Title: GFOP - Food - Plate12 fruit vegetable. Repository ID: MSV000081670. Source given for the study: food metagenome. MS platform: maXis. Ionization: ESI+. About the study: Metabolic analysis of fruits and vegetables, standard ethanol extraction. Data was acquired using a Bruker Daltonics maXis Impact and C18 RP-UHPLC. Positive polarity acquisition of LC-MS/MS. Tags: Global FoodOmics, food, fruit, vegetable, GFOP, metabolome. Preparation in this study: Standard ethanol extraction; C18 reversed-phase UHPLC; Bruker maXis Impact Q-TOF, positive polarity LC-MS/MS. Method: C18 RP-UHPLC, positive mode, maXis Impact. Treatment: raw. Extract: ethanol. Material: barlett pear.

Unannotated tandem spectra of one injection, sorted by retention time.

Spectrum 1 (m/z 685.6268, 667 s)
# STRONG, >30%
384.324, 386.343
# MEDIUM, 10-30%
105.070, 385.331, 387.348, 401.353, 403.367, 513.257, 667.619, 668.619
# WEAK, <10%
355.303, 388.345, 400.325, 402.354, 404.368, 457.197, 569.317, 570.327, 625.389, 647.367, 669.621, 683.403

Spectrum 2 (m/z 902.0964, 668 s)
# STRONG, >30%
902.100
# WEAK, <10%
200.120, 203.128, 229.141, 258.169, 341.195, 417.245, 475.289, 533.327, 591.375, 649.416, 650.422, 707.451, 765.495, 766.496, 823.539, 824.538, 878.594, 881.591, 882.584, 899.122, 899.623

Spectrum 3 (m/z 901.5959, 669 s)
# STRONG, >30%
901.597
# WEAK, <10%
87.046, 99.078, 229.142, 305.980, 341.192, 417.249, 475.287, 533.329, 534.325, 591.373, 592.380, 649.415, 650.420, 707.459, 708.457, 765.494, 823.540, 878.603, 881.579, 899.129, 899.624

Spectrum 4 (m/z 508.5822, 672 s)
# STRONG, >30%
254.248, 282.280, 508.582
# MEDIUM, 10-30%
281.299
# WEAK, <10%
184.077, 226.214, 253.267, 255.252, 271.274, 283.279, 299.307, 300.308, 310.313, 502.331, 506.571

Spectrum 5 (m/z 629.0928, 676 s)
# STRONG, >30%
629.092
# WEAK, <10%
389.251, 505.336

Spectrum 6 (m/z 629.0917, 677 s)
# STRONG, >30%
629.094
# WEAK, <10%
505.332

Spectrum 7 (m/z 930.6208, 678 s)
# STRONG, >30%
930.619
# WEAK, <10%
87.045, 99.080, 175.132, 184.070, 200.120, 229.141, 319.210, 417.244, 475.285, 533.334, 534.329, 591.368, 592.370, 649.415, 707.454, 708.460, 765.505, 823.531, 824.539, 928.138, 928.639

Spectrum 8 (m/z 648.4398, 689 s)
# STRONG, >30%
648.441
# WEAK, <10%
337.109, 621.415

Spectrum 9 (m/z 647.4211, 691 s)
# STRONG, >30%
647.423
# MEDIUM, 10-30%
337.105
# WEAK, <10%
481.306, 495.318

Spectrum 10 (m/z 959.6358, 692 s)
# STRONG, >30%
959.640
# WEAK, <10%
87.044, 157.120, 175.134, 417.250, 475.289, 533.332, 591.373, 603.529, 604.543, 649.410, 707.477, 708.459, 823.529, 824.543, 881.592, 936.652, 939.617, 957.155, 957.662

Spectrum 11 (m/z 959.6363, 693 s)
# STRONG, >30%
959.638
# WEAK, <10%
87.045, 117.091, 157.121, 200.121, 417.245, 475.283, 533.328, 591.376, 603.540, 604.547, 649.408, 707.454, 765.504, 823.540, 936.646, 940.625, 957.151, 957.669

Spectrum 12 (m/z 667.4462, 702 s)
# STRONG, >30%
667.448
# WEAK, <10%
423.766, 505.334, 651.775

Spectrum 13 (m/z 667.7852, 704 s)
# STRONG, >30%
667.786
# WEAK, <10%
115.964, 351.226, 394.749, 409.769, 475.295, 651.438, 651.769, 652.104, 652.429, 665.534

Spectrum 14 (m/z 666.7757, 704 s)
# STRONG, >30%
666.768
# WEAK, <10%
417.240, 438.277, 452.291, 475.293, 481.310, 510.324, 533.330, 591.363, 663.514

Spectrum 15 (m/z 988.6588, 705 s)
# STRONG, >30%
988.661
# WEAK, <10%
87.046, 157.126, 591.377, 823.544

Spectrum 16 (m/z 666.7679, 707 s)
# STRONG, >30%
666.772
# MEDIUM, 10-30%
651.435
# WEAK, <10%
438.286, 467.304, 563.377, 649.415, 651.769, 652.092

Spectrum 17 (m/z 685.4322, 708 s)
# STRONG, >30%
685.437
# WEAK, <10%
685.346

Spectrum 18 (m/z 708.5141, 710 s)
# STRONG, >30%
495.266, 551.328, 552.331, 607.391, 608.395, 663.455, 664.458
# MEDIUM, 10-30%
496.267
# WEAK, <10%
439.202, 497.272, 553.331, 609.400, 665.457, 708.506

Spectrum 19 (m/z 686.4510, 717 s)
# STRONG, >30%
686.448
# WEAK, <10%
481.315, 670.783, 671.105, 683.376

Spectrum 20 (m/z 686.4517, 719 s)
# STRONG, >30%
686.451
# WEAK, <10%
417.250, 423.255, 423.760, 452.787, 481.311, 671.110, 683.448, 684.444

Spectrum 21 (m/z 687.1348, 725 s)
# STRONG, >30%
687.133
# MEDIUM, 10-30%
685.440
# WEAK, <10%
438.795, 467.309

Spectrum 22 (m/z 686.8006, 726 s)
# STRONG, >30%
686.799
# WEAK, <10%
467.309, 505.340, 683.394

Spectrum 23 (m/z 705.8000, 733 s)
# STRONG, >30%
705.804
# WEAK, <10%
690.131, 703.624

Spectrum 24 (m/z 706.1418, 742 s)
# STRONG, >30%
706.148
# WEAK, <10%
133.088, 663.459

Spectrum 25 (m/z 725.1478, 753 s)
# STRONG, >30%
725.148
# MEDIUM, 10-30%
685.431
# WEAK, <10%
510.327, 685.382, 686.431, 709.471, 709.798, 721.482, 723.604

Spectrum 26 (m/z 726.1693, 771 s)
# STRONG, >30%
726.166
# MEDIUM, 10-30%
525.345, 685.422
# WEAK, <10%
723.593
